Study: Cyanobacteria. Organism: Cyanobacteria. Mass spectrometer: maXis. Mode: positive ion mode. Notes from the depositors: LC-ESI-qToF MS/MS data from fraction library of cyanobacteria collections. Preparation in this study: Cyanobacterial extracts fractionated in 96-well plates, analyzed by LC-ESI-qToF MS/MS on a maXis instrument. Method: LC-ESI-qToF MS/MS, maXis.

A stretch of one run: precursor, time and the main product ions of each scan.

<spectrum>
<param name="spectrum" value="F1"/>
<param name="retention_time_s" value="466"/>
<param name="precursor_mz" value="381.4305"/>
<mz>105.0821 119.0885 153.9703 172.1037 223.1299 252.1132 288.1940 307.2296 313.1900 321.1976 339.1987 339.2238 341.1922 373.1706</mz>
<intensity>822 838 790 918 838 886 822 870 838 854 999 950 838 790</intensity>
</spectrum>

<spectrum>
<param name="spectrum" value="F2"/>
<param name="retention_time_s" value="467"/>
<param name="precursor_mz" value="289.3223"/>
<mz>123.1142 147.1140 171.1187 189.1629 207.1744 220.9335 239.1998 249.1859 264.9659 269.2285 273.2131 287.1146 287.1603 287.3140</mz>
<intensity>425 459 316 999 769 299 511 310 322 304 483 316 419 522</intensity>
</spectrum>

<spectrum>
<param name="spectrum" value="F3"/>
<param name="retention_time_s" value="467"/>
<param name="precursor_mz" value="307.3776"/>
<mz>72.9721 99.0807 121.1010 135.1156 137.0977 139.0709 165.1674 225.0752 226.1329 240.9127 249.1088 249.1492 281.2221 305.1552</mz>
<intensity>238 279 325 213 228 213 223 228 223 233 228 218 223 999</intensity>
</spectrum>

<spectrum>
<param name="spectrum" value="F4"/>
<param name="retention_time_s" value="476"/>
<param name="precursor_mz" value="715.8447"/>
<mz>307.2322 339.1954 357.2408 358.2384 360.2539 380.2427 381.2406 381.3182 382.2469 383.2460 385.2365 442.3130 528.8394 692.0698</mz>
<intensity>64 57 657 205 91 79 999 55 157 75 55 70 74 56</intensity>
</spectrum>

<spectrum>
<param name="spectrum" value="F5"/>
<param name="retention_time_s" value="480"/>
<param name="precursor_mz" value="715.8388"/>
<mz>220.9357 226.9533 315.1930 320.9481 339.1935 357.2397 358.2433 359.2513 381.2397 382.2376 383.2521 384.2514 405.2590 430.9160</mz>
<intensity>84 121 135 88 184 632 131 117 999 381 139 115 84 86</intensity>
</spectrum>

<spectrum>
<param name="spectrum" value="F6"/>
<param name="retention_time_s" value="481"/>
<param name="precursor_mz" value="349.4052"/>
<mz>110.9866 193.0188 221.1124 221.1466 245.1954 259.2417 266.8372 288.9170 307.0482 309.1960 310.2253 333.2026 347.2182 347.2551</mz>
<intensity>475 614 458 466 385 344 393 450 442 466 401 401 999 606</intensity>
</spectrum>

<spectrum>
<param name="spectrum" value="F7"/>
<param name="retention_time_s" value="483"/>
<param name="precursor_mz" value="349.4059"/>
<mz>107.0811 119.0810 164.0713 195.1307 205.1242 216.9204 221.0953 245.2202 260.0687 316.1543 333.2387 347.1307 347.2199 347.2493</mz>
<intensity>698 587 555 745 999 587 761 730 745 666 698 698 587 555</intensity>
</spectrum>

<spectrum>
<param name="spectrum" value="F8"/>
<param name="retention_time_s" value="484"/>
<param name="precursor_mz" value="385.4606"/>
<mz>123.1159 131.0819 141.0736 189.1685 199.1448 254.7732 271.1638 324.3214 325.2174 327.2283 328.2298 339.1300 369.4006 383.2437</mz>
<intensity>284 247 279 273 258 279 347 431 426 999 626 263 315 336</intensity>
</spectrum>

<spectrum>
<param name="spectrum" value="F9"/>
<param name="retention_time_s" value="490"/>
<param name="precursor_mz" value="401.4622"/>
<mz>205.1209 231.1329 232.1424 272.1734 289.1737 301.1762 313.1767 314.1813 315.1884 330.1751 341.2028 359.2220 383.2543 384.2593</mz>
<intensity>89 166 145 242 78 139 999 253 82 70 73 107 231 89</intensity>
</spectrum>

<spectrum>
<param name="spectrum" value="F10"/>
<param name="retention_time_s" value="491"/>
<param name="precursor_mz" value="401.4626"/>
<mz>195.0993 231.1347 232.1412 272.1735 273.1774 289.1760 301.1790 312.1664 313.1783 314.1823 359.2210 383.2548 384.2618 399.2454</mz>
<intensity>57 242 82 275 60 57 74 46 999 168 45 140 59 37</intensity>
</spectrum>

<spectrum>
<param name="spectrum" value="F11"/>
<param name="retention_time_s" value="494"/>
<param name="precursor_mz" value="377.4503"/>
<mz>247.1670 248.1744 249.1801 259.1650 261.1839 277.1756 277.2146 288.1701 289.1769 290.1805 294.2445 359.2549 360.2630 375.2493</mz>
<intensity>58 270 65 60 52 82 55 73 999 191 59 240 132 323</intensity>
</spectrum>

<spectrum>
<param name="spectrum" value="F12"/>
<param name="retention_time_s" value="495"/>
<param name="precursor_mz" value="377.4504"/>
<mz>237.1444 247.1631 248.1744 259.2039 277.1723 277.2115 288.1663 289.1765 290.1798 335.2179 359.2552 360.2625 361.2628 375.2490</mz>
<intensity>173 63 421 55 99 112 78 999 260 75 303 217 86 106</intensity>
</spectrum>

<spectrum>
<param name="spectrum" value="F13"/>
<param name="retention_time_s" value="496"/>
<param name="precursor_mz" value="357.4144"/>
<mz>109.0985 141.1260 155.1056 193.1243 195.1419 220.9332 259.2455 277.2150 279.2206 315.1866 353.2000 355.1394 355.2248 355.2715</mz>
<intensity>355 363 999 414 658 429 414 651 563 437 385 370 377 666</intensity>
</spectrum>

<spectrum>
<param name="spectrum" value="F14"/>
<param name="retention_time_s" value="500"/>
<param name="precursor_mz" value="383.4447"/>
<mz>149.1247 171.1276 234.9669 275.1680 280.1839 317.2084 320.3342 324.3168 341.2046 342.2025 345.3194 368.3924 380.9151 381.2913</mz>
<intensity>702 734 702 562 671 593 843 609 905 671 796 593 577 999</intensity>
</spectrum>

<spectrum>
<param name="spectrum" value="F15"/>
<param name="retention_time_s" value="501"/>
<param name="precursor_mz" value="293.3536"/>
<mz>128.9579 142.1217 147.1100 149.0216 150.0321 158.9633 160.1346 172.0317 181.0932 236.0504 245.8894 255.0071 273.2140 273.8721</mz>
<intensity>552 565 513 513 539 473 999 723 763 500 671 539 684 763</intensity>
</spectrum>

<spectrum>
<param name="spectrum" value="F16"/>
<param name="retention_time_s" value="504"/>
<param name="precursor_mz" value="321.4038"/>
<mz>279.1926 280.1954 295.1565</mz>
<intensity>999 164 44</intensity>
</spectrum>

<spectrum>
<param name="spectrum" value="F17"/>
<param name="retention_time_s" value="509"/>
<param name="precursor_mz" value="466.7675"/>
<mz>195.1069 262.1724 265.9657 295.1580 299.1590 313.1641 314.1753 317.7527 318.2307 318.7339 321.2408 337.0897 340.8184 359.2582</mz>
<intensity>538 595 509 595 519 836 624 547 960 999 701 500 528 500</intensity>
</spectrum>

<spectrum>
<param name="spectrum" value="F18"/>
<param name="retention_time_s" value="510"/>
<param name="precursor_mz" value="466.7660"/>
<mz>124.0814 145.0966 171.1137 226.9476 233.0361 290.2043 290.6994 318.2327 323.2411 367.0818 405.1913 430.2195 433.2951 463.7789</mz>
<intensity>559 479 479 450 430 530 530 999 479 450 460 549 430 430</intensity>
</spectrum>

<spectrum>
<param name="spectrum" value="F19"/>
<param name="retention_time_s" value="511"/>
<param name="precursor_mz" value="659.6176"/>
<mz>135.0001 226.9512 249.9167 293.1570 294.2071 317.2071 321.2400 322.2457 323.2490 325.2453 359.2545 359.8815 360.2567 657.3675</mz>
<intensity>24 22 30 23 22 53 535 114 31 29 999 23 444 23</intensity>
</spectrum>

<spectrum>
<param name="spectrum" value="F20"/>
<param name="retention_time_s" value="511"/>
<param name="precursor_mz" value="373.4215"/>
<mz>133.0816 145.1040 165.0911 191.1067 203.0366 205.0857 249.1534 268.9615 305.1682 310.1634 315.2285 330.2469 331.1886 371.2510</mz>
<intensity>415 432 567 406 466 406 466 415 457 516 643 601 931 999</intensity>
</spectrum>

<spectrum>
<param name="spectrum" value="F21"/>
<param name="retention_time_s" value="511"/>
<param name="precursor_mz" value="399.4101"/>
<mz>188.1151 197.9715 233.0941 244.0951 278.0953 289.9337 295.1638 314.8551 317.1079 321.2412 322.2429 335.2369 351.8816 376.7083</mz>
<intensity>65 69 78 65 84 59 59 74 58 999 162 59 69 82</intensity>
</spectrum>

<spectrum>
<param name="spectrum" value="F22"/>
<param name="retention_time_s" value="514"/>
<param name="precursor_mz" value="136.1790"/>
<mz>119.0348 120.0796 120.0965 121.0402 121.0882 122.0919 123.0954 131.8659 134.0890</mz>
<intensity>100 229 94 89 999 81 85 81 89</intensity>
</spectrum>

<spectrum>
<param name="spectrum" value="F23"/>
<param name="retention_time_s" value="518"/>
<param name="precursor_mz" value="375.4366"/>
<mz>152.1545 156.1337 190.9556 234.7467 235.1645 267.1573 275.2068 279.1982 293.2088 305.1511 333.2022 333.2840 341.2747 373.2366</mz>
<intensity>239 207 235 193 216 262 207 230 207 207 193 198 203 999</intensity>
</spectrum>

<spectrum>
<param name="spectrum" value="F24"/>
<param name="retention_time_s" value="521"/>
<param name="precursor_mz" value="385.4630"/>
<mz>191.9240 220.9425 223.1452 247.1628 285.2199 313.1674 321.2426 328.2297 341.2431 342.2482 375.7121 383.2095 383.2549 383.3073</mz>
<intensity>65 62 57 62 69 95 171 64 442 87 60 127 999 59</intensity>
</spectrum>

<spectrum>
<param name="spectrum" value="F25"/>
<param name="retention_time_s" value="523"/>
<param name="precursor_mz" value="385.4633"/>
<mz>85.9170 139.1109 143.0834 199.0869 227.1395 300.1576 309.2190 313.1729 321.2375 327.2343 341.2454 383.2137 383.2552 383.3154</mz>
<intensity>39 44 39 39 39 46 48 52 166 66 54 95 999 64</intensity>
</spectrum>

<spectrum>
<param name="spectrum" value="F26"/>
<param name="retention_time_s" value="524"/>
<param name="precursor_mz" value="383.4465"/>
<mz>93.0676 184.8926 211.0430 225.1888 253.7972 260.2527 295.1526 295.1942 307.1851 313.1618 313.2000 341.2082 381.2371 381.2979</mz>
<intensity>536 494 463 463 505 484 778 841 610 484 884 999 473 705</intensity>
</spectrum>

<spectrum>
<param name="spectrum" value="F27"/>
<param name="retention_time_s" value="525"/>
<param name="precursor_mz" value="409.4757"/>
<mz>129.9988 149.1287 185.0928 205.1168 298.2304 322.2444 324.0750 325.2365 337.9301 347.2872 353.2521 353.7496 383.8853 387.2058</mz>
<intensity>541 634 517 599 588 811 576 576 552 858 576 529 529 999</intensity>
</spectrum>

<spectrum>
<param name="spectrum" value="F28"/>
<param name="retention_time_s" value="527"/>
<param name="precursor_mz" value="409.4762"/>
<mz>165.1037 170.9992 173.2256 221.1758 222.1775 236.1647 247.8515 250.1733 262.8847 343.8736 371.1602 394.1898 406.2452 407.2001</mz>
<intensity>432 463 432 515 535 453 453 999 556 443 721 752 463 505</intensity>
</spectrum>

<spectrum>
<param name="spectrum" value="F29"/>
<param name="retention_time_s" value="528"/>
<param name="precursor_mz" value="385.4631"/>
<mz>149.0609 161.0970 195.1154 247.1648 289.1312 295.1500 300.2337 309.2215 313.1734 321.2356 343.2261 373.7946 383.2110 383.2569</mz>
<intensity>180 173 186 308 176 234 180 264 180 478 268 183 207 999</intensity>
</spectrum>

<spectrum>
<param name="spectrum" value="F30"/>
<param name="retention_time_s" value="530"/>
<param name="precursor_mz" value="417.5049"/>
<mz>146.0354 187.0580 204.0245 265.9683 278.1054 324.1102 339.2633 351.1768 357.2302 358.2285 371.2338 378.9051 415.2851 415.3387</mz>
<intensity>783 649 999 849 733 849 733 633 899 799 766 783 733 833</intensity>
</spectrum>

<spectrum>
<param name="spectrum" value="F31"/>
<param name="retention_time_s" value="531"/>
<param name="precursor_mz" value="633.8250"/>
<mz>279.1928 321.2391 322.2422 323.2431 335.2538 336.2592</mz>
<intensity>29 999 198 25 141 37</intensity>
</spectrum>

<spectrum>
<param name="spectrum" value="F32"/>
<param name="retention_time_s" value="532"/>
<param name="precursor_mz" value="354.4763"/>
<mz>125.1455 220.9579 225.2370 252.2278 288.9220 290.2019 292.2047 292.6878 294.2414 297.1869 299.2070 299.7070 309.2255 313.2982</mz>
<intensity>455 447 495 666 479 495 430 536 999 430 747 893 512 430</intensity>
</spectrum>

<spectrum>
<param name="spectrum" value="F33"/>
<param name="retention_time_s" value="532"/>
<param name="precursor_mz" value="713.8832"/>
<mz>277.2251 321.2434 335.2556 337.1203 339.2525 341.2451 342.2466 401.2087 401.2662 402.2690 403.2704 409.2109 417.2895 711.4395</mz>
<intensity>28 47 121 37 25 442 69 39 999 299 32 28 25 35</intensity>
</spectrum>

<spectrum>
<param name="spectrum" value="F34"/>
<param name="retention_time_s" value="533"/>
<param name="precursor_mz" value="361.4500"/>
<mz>105.0337 121.1014 131.0879 158.9630 161.0947 185.0094 205.1519 217.0862 231.8598 247.2038 303.2327 321.2528 341.3013 359.2551</mz>
<intensity>220 288 212 330 203 191 195 186 254 220 974 601 195 999</intensity>
</spectrum>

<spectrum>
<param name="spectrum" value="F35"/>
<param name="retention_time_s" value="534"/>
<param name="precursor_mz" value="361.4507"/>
<mz>139.1417 143.0789 155.0888 158.9604 161.1375 209.1141 226.9510 259.1662 275.2396 285.2091 293.2043 303.2303 304.2365 359.2557</mz>
<intensity>288 320 391 673 301 275 435 275 525 301 596 416 320 999</intensity>
</spectrum>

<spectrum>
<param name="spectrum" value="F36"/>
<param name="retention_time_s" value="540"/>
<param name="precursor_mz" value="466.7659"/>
<mz>153.0763 241.8813 242.2949 254.2863 299.0738 321.2364 335.2485 336.2620 341.2455 373.7186 375.8871 390.3178 401.2615 465.1962</mz>
<intensity>550 573 999 505 527 763 674 550 606 550 539 550 887 707</intensity>
</spectrum>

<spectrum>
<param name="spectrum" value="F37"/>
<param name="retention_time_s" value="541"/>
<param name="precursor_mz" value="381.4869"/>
<mz>109.1038 137.0521 163.1701 203.1737 215.0486 239.2006 243.9459 279.2890 315.2259 316.2329 322.2566 343.2193 344.1569 362.3121</mz>
<intensity>500 533 500 677 521 610 644 588 943 999 555 521 666 533</intensity>
</spectrum>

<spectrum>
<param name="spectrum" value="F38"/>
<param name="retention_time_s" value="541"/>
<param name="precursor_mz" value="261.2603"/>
<mz>130.9996 146.1010 149.0106 176.9517 182.0104 196.0513 199.1359 208.1409 217.1485 223.0664 239.1483 243.1367 259.0770 259.1546</mz>
<intensity>903 488 999 416 476 796 690 500 440 571 571 523 535 701</intensity>
</spectrum>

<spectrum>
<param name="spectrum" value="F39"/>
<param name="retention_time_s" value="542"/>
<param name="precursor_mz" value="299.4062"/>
<mz>95.0845 109.0980 119.0839 137.0941 147.1163 151.1090 165.1626 169.1236 189.1644 190.1659 207.1736 208.1754 225.1848 226.1894</mz>
<intensity>134 143 157 148 191 142 172 140 865 166 999 133 631 179</intensity>
</spectrum>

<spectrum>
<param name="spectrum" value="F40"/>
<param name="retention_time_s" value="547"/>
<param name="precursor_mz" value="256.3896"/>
<mz>95.0847 121.0993 123.1179 129.1261 135.1151 143.1042 153.1265 157.1228 177.1628 178.1665 195.1740 196.1763 213.1855 214.1893</mz>
<intensity>58 89 71 78 76 77 83 126 804 153 999 187 620 145</intensity>
</spectrum>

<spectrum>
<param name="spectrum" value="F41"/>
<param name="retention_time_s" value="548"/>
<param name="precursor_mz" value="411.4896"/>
<mz>93.0739 116.0522 133.1006 161.1257 172.1156 239.1176 267.2332 274.1561 281.9186 308.1082 333.1074 346.2114 369.2066 371.1795</mz>
<intensity>783 783 783 822 842 822 724 764 999 822 862 803 920 940</intensity>
</spectrum>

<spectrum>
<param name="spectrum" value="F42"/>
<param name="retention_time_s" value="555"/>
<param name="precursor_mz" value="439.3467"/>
<mz>91.0671 161.0290 182.9390 220.9430 260.8890 277.1766 278.1751 358.1569 375.2234 383.3016 397.2181 399.2032 437.1285 437.2380</mz>
<intensity>119 78 80 88 88 448 90 90 92 80 92 86 999 205</intensity>
</spectrum>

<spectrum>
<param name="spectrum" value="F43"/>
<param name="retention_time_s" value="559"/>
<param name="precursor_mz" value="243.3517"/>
<mz>97.0634 103.0758 117.0904 121.0977 125.1253 145.1111 159.9652 191.1836 203.1329 226.1452 226.9358 235.0359 239.1224 241.1016</mz>
<intensity>482 731 999 544 339 411 348 624 419 411 339 401 464 437</intensity>
</spectrum>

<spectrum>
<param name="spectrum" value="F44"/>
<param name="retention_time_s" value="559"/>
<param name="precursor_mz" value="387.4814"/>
<mz>182.1436 196.1756 242.1840 252.8695 295.1773 321.2407 322.2456 329.2496 338.1169 341.1895 345.2291 352.6544 385.2328 385.2862</mz>
<intensity>251 246 313 223 223 999 279 223 285 212 195 246 792 234</intensity>
</spectrum>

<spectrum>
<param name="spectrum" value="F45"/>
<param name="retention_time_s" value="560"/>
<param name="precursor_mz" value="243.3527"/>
<mz>103.0736 107.9613 111.1148 123.1129 131.1115 135.1136 158.9629 159.1436 191.0903 191.1783 199.1294 201.1898 202.9517 241.1980</mz>
<intensity>566 554 566 542 758 999 602 578 698 590 626 770 590 590</intensity>
</spectrum>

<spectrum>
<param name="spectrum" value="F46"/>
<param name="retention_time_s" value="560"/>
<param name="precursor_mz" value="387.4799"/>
<mz>119.0868 126.1043 143.9990 167.1194 187.1532 216.0935 319.0383 321.2381 322.2488 327.2819 371.2338 385.2342 385.2816 385.4000</mz>
<intensity>265 313 292 286 211 227 232 821 221 227 292 999 243 227</intensity>
</spectrum>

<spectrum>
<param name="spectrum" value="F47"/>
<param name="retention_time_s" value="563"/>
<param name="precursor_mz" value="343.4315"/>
<mz>157.0150 167.1426 183.1738 207.1825 207.2169 240.2686 295.2769 298.9497 300.1472 301.1449 318.9070 323.2347 340.6868 341.2457</mz>
<intensity>49 43 37 35 42 41 36 42 35 35 45 43 35 999</intensity>
</spectrum>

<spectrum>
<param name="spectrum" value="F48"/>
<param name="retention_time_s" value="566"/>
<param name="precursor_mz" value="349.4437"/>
<mz>117.0703 131.0770 147.0813 159.9660 177.0919 198.1880 219.9426 226.1464 282.8947 291.2237 326.2546 347.1299 347.2003 347.2567</mz>
<intensity>830 796 711 593 610 643 728 999 694 745 643 627 745 593</intensity>
</spectrum>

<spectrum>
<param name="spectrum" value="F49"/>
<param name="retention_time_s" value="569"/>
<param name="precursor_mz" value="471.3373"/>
<mz>116.0509 117.0552 172.1144 173.1213 268.0401 270.0197 286.0435 287.2042 289.1754 315.2202 343.2596 358.2637 429.3228 469.2481</mz>
<intensity>315 206 999 318 217 264 195 246 181 329 232 188 290 195</intensity>
</spectrum>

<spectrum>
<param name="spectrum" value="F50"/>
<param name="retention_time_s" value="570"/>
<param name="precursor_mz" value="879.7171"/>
<mz>116.0506 172.1144 268.0211 286.0344 288.0295 471.1052 472.1078 473.1030 474.1045 475.1014</mz>
<intensity>31 153 25 26 29 999 287 530 147 75</intensity>
</spectrum>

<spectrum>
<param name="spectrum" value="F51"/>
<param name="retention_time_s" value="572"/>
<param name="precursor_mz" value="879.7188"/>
<mz>116.0519 128.1445 172.1149 173.1197 268.0255 286.0368 288.0338 471.1066 472.1073 473.1035 474.1053 475.0988</mz>
<intensity>44 21 208 35 22 30 20 999 224 664 116 63</intensity>
</spectrum>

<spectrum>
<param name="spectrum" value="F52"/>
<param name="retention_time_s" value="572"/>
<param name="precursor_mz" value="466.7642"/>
<mz>120.0880 148.0333 171.1172 172.1133 175.9604 207.9771 217.1219 237.8882 247.2392 265.9691 297.1438 427.2309 451.4739 463.3014</mz>
<intensity>259 344 311 999 298 331 298 266 337 273 259 298 279 298</intensity>
</spectrum>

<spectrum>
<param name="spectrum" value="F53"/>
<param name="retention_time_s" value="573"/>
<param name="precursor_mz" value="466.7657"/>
<mz>141.1228 142.0982 172.1134 214.2498 246.9735 289.1697 293.2097 323.1892 382.8357 386.2298 411.2914 463.7736 464.1492 464.3038</mz>
<intensity>474 504 999 412 474 669 412 525 443 494 443 659 700 968</intensity>
</spectrum>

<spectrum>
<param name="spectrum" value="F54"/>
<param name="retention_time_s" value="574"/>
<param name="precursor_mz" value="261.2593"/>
<mz>73.9600 83.0449 97.0110 97.1012 129.1142 153.0571 208.0118 217.1427 233.8979 243.2082 246.1085 259.0746 259.1290 259.2860</mz>
<intensity>564 474 564 577 500 679 538 461 602 474 666 474 474 999</intensity>
</spectrum>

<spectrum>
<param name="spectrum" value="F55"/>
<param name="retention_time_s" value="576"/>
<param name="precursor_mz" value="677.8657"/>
<mz>279.1973 321.2395 322.2440 323.2484 379.2829 380.2856 613.3375</mz>
<intensity>33 999 207 22 384 65 22</intensity>
</spectrum>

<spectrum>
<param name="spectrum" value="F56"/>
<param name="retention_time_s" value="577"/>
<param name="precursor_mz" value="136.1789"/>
<mz>106.0636 107.0766 118.0616 120.0785 121.0889 122.0889 123.0911 124.0776 134.1009</mz>
<intensity>106 137 84 341 999 96 118 120 79</intensity>
</spectrum>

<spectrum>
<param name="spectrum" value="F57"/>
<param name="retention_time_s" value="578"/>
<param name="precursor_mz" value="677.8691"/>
<mz>279.1964 321.2399 322.2430 323.2452 379.2823 380.2862</mz>
<intensity>36 999 212 39 255 88</intensity>
</spectrum>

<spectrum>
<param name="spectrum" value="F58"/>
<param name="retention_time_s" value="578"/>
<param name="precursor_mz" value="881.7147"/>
<mz>172.1129 215.1095 226.9461 320.1239 379.2798 463.3363 471.0164 471.1044 472.1067 473.1021 474.1034 475.0990 561.3685 619.7254</mz>
<intensity>251 82 145 77 190 85 82 999 129 942 511 163 79 83</intensity>
</spectrum>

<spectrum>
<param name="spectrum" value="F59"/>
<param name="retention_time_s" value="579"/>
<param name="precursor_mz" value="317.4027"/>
<mz>107.0868 111.0783 155.1065 157.1225 189.0199 189.1616 207.1725 225.1829 281.9513 315.1040 315.1479 315.1721 315.2236 315.2726</mz>
<intensity>136 131 126 141 143 516 999 410 143 337 382 259 977 131</intensity>
</spectrum>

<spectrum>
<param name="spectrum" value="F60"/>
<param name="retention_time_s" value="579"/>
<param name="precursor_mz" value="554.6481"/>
<mz>158.9733 232.1329 252.9241 317.2505 341.3597 353.9306 413.3148 519.3466 542.8800 543.3795 551.3203 551.3584 551.6335 552.3802</mz>
<intensity>535 425 386 370 378 370 386 401 393 527 794 999 551 668</intensity>
</spectrum>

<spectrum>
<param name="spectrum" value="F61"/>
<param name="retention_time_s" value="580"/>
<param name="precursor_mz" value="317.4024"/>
<mz>150.0883 150.1663 169.1200 189.1640 207.1737 225.1827 226.1908 267.2392 268.2373 275.1910 277.2209 315.1028 315.1352 315.2232</mz>
<intensity>219 257 339 335 905 819 583 347 227 219 227 304 262 999</intensity>
</spectrum>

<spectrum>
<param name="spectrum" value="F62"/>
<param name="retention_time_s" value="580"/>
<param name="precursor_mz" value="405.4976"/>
<mz>123.0802 195.1245 214.1799 218.9080 297.2639 303.2277 326.3334 338.1367 343.2588 344.2628 345.2683 361.2673 366.1619 403.2454</mz>
<intensity>816 548 548 767 609 999 548 633 865 755 877 548 609 609</intensity>
</spectrum>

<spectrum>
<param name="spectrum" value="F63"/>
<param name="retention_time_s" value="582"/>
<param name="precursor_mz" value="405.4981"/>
<mz>147.0813 156.0374 165.1047 213.0461 219.1467 303.2368 310.1685 318.1341 339.1549 341.1726 343.2626 345.2708 365.1534 403.2788</mz>
<intensity>364 418 434 457 380 480 395 380 403 480 434 573 488 999</intensity>
</spectrum>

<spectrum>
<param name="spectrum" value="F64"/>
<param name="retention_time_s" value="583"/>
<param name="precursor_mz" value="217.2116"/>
<mz>161.1357 162.1323 188.1133 215.0933 215.1245 215.1946</mz>
<intensity>556 534 488 613 999 511</intensity>
</spectrum>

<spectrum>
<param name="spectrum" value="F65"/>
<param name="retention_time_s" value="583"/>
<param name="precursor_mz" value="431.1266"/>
<mz>149.0252 158.9672 200.1029 226.9504 303.2835 311.2967 362.9251 367.2588 369.1989 369.2767 370.2795 415.2519 428.3754 429.2941</mz>
<intensity>88 83 85 628 90 92 118 87 87 999 274 144 92 409</intensity>
</spectrum>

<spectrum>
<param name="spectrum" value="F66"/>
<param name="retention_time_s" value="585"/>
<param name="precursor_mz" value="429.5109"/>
<mz>158.9635 219.2055 226.9534 246.0927 293.1724 305.2615 356.1130 361.1239 362.9333 369.2747 370.2809 420.8607 427.2477 427.3876</mz>
<intensity>109 65 114 65 65 75 68 78 61 999 256 84 67 61</intensity>
</spectrum>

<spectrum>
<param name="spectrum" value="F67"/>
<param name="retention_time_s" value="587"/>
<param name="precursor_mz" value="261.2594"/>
<mz>109.1058 134.1008 159.1140 163.9180 189.1664 195.0968 227.1407 239.0374 245.2225 259.1012 259.1448 259.2793</mz>
<intensity>999 650 666 793 761 824 920 602 444 809 602 555</intensity>
</spectrum>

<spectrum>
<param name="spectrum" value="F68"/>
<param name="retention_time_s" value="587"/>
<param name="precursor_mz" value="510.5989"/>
<mz>270.3169 321.2366 373.2196 405.3044 453.7852 469.8043 471.0978 473.0987 492.5530 495.2324 499.8426 507.3120 508.3272 508.5858</mz>
<intensity>226 217 330 221 235 312 294 398 262 217 226 475 235 999</intensity>
</spectrum>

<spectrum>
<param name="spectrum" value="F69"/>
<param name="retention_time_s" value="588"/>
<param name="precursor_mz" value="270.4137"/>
<mz>121.1083 133.0615 135.0101 137.1266 149.1271 165.1659 166.1655 167.9930 189.1611 209.7541 228.0952 268.2812</mz>
<intensity>981 785 856 945 803 999 999 642 856 820 838 910</intensity>
</spectrum>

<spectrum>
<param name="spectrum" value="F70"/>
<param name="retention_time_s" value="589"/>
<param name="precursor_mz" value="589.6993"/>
<mz>166.1465 208.1418 289.1784 293.1346 329.2058 330.2120 357.2408 358.2478 359.2467 455.8215 524.3556 543.4026 544.4035 545.4039</mz>
<intensity>79 68 76 71 954 234 236 85 139 67 69 999 599 102</intensity>
</spectrum>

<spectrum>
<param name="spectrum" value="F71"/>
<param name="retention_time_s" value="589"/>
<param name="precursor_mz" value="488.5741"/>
<mz>200.9463 287.1568 329.2085 341.2424 358.2826 359.2696 389.1952 422.8217 423.9024 452.8065 477.3321 485.7981 485.8466 486.4213</mz>
<intensity>547 511 999 535 535 547 630 678 571 642 595 654 523 523</intensity>
</spectrum>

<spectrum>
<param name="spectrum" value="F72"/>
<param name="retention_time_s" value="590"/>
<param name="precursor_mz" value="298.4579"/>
<mz>111.0782 124.1262 137.0215 137.0986 147.1145 148.1203 166.1643 189.1639 190.1662 207.1727 208.1752 225.1884 264.0934 290.1207</mz>
<intensity>128 112 112 148 128 130 117 500 153 999 130 198 117 110</intensity>
</spectrum>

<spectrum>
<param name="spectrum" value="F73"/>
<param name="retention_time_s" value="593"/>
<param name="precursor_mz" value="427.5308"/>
<mz>141.0677 172.1119 213.1609 226.9488 228.2292 240.0707 261.1489 288.9145 311.2872 317.1536 325.1361 358.3145 385.2002 425.3015</mz>
<intensity>369 423 354 792 308 438 346 323 561 361 392 331 369 999</intensity>
</spectrum>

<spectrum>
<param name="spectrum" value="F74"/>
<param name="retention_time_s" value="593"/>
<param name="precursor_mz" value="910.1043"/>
<mz>158.9620 205.0940 226.9489 248.1805 274.0621 362.9314 363.9350 409.1617 430.9367 442.1192 566.9247 643.8500 702.8787 863.3464</mz>
<intensity>999 411 644 607 430 747 448 523 523 420 495 439 420 476</intensity>
</spectrum>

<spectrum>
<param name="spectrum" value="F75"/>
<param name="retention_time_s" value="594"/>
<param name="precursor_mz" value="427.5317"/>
<mz>123.0421 158.9627 171.0774 202.1614 221.9375 226.9499 311.2982 322.2370 343.2137 369.2847 379.2183 383.2543 425.3060 425.3723</mz>
<intensity>174 146 153 163 163 999 253 142 184 156 139 156 361 160</intensity>
</spectrum>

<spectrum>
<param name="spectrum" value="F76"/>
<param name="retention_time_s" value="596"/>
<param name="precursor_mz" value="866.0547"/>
<mz>161.1349 175.9570 199.1236 215.1408 226.9555 240.1171 257.1170 363.1551 405.2957 430.9142 469.2589 545.1613 545.4990 833.5590</mz>
<intensity>746 892 666 719 639 666 639 812 719 853 706 746 959 999</intensity>
</spectrum>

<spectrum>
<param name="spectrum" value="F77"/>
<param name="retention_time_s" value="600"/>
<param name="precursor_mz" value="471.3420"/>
<mz>116.0506 134.9994 149.0235 172.1153 173.1205 197.1453 226.9479 405.0330 439.7482 468.4290 468.5314 469.3039 469.3804 471.3456</mz>
<intensity>254 323 211 999 192 196 301 196 243 182 229 327 323 360</intensity>
</spectrum>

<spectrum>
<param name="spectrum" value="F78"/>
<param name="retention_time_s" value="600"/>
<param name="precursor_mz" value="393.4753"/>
<mz>129.9754 145.0959 158.9618 187.1138 226.9584 277.1885 322.9784 331.2217 333.2779 341.6985 390.2713 391.1207 391.1815 391.2335</mz>
<intensity>550 594 594 550 594 724 565 869 550 579 796 637 999 652</intensity>
</spectrum>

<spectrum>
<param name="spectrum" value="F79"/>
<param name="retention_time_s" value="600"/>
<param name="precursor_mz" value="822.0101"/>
<mz>129.9868 150.1916 226.9494 256.9752 345.0312 405.2915 415.0277 456.3650 457.9261 537.5758 598.3819 621.9204 750.5333 819.5336</mz>
<intensity>792 999 758 947 878 844 792 896 947 775 844 861 792 999</intensity>
</spectrum>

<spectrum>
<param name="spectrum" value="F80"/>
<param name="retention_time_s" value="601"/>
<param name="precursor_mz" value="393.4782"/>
<mz>109.1002 140.9036 149.0221 150.0278 158.9664 167.0363 184.9749 248.2318 279.2286 281.1768 282.1885 322.2521 354.7016 391.3081</mz>
<intensity>243 238 999 254 275 270 238 259 248 502 264 254 360 248</intensity>
</spectrum>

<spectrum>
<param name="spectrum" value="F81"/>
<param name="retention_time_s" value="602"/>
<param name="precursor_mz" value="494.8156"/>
<mz>158.9628 184.0723 226.9485 279.1986 362.9215 413.2694 414.2686 437.3264 456.1215 491.3021 492.4890 492.5419 493.1427 493.3050</mz>
<intensity>586 431 907 440 577 568 669 468 577 468 477 999 440 733</intensity>
</spectrum>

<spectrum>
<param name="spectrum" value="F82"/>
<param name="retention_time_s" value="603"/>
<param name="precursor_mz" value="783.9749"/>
<mz>175.9447 243.9464 301.1407 302.1424 389.2405 393.2967 394.2986 395.3051 399.2543 413.2662 413.4548 414.2690 415.2740 781.8242</mz>
<intensity>34 40 67 69 38 999 237 39 37 967 35 262 89 37</intensity>
</spectrum>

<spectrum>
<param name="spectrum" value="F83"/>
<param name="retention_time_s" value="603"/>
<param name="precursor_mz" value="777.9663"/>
<mz>218.9195 226.9448 264.9312 321.2096 347.2209 391.3157 393.2998 413.2645 414.2575 415.2610 507.1524 605.9023 671.3769 729.5046</mz>
<intensity>262 376 213 198 296 281 999 760 330 323 201 182 205 179</intensity>
</spectrum>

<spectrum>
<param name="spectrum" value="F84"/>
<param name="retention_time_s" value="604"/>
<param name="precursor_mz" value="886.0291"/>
<mz>172.1233 301.1371 379.1951 413.2663 414.2644 473.1062 494.5597 495.3002 495.5657 496.3044 497.3047 498.9044 821.5969 883.5697</mz>
<intensity>52 60 46 293 71 47 66 999 68 279 62 37 40 66</intensity>
</spectrum>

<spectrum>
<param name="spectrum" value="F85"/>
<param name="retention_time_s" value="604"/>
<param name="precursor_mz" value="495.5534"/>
<mz>158.9625 201.0547 226.9522 254.3050 281.2061 288.9166 362.9272 366.2361 371.2599 395.2173 413.2599 414.2712 455.3091 460.2768</mz>
<intensity>506 202 999 228 210 219 291 219 287 228 202 296 287 219</intensity>
</spectrum>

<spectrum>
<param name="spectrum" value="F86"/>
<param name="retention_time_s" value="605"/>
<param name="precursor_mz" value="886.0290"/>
<mz>226.9503 243.9399 301.1363 413.2671 414.2709 430.9217 474.0972 494.5600 495.2995 495.5646 496.3007 497.3164 882.5602 883.5612</mz>
<intensity>114 97 125 360 135 113 88 210 999 111 373 166 94 235</intensity>
</spectrum>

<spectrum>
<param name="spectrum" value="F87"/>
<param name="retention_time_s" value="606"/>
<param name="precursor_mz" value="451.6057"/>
<mz>125.0192 141.1228 189.0180 211.0028 315.1653 316.1727 321.2409 337.9993 381.3009 413.2668 420.2454 431.3004 448.7979 449.1908</mz>
<intensity>73 67 68 64 62 65 84 76 134 999 82 62 93 78</intensity>
</spectrum>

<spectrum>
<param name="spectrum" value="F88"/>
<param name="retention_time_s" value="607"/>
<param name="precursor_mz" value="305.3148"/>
<mz>123.1111 158.9673 205.0800 212.2327 222.1569 303.0942 303.1393 303.1970 305.3104</mz>
<intensity>489 511 400 733 455 478 888 999 522</intensity>
</spectrum>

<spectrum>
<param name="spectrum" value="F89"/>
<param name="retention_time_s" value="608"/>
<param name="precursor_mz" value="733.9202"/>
<mz>226.9536 279.1608 293.2079 302.0284 321.2300 393.2927 399.1974 430.9266 434.1784 462.9345 465.2189 469.9511 661.4320 663.9108</mz>
<intensity>999 282 307 276 487 276 423 282 276 288 276 359 352 314</intensity>
</spectrum>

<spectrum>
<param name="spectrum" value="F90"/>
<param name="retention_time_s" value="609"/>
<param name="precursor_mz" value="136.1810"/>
<mz>106.0645 120.0803 121.0876 122.0897 122.9940 126.0733 134.1029</mz>
<intensity>398 202 999 300 114 130 199</intensity>
</spectrum>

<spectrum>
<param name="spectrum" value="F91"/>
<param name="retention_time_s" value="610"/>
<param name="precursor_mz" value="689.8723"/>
<mz>97.0657 128.9577 207.1302 237.1291 256.2427 321.2379 345.1939 375.2400 406.2309 488.7881 618.2826 631.8665 640.4753 686.4481</mz>
<intensity>558 546 604 523 546 999 569 523 523 627 569 546 523 976</intensity>
</spectrum>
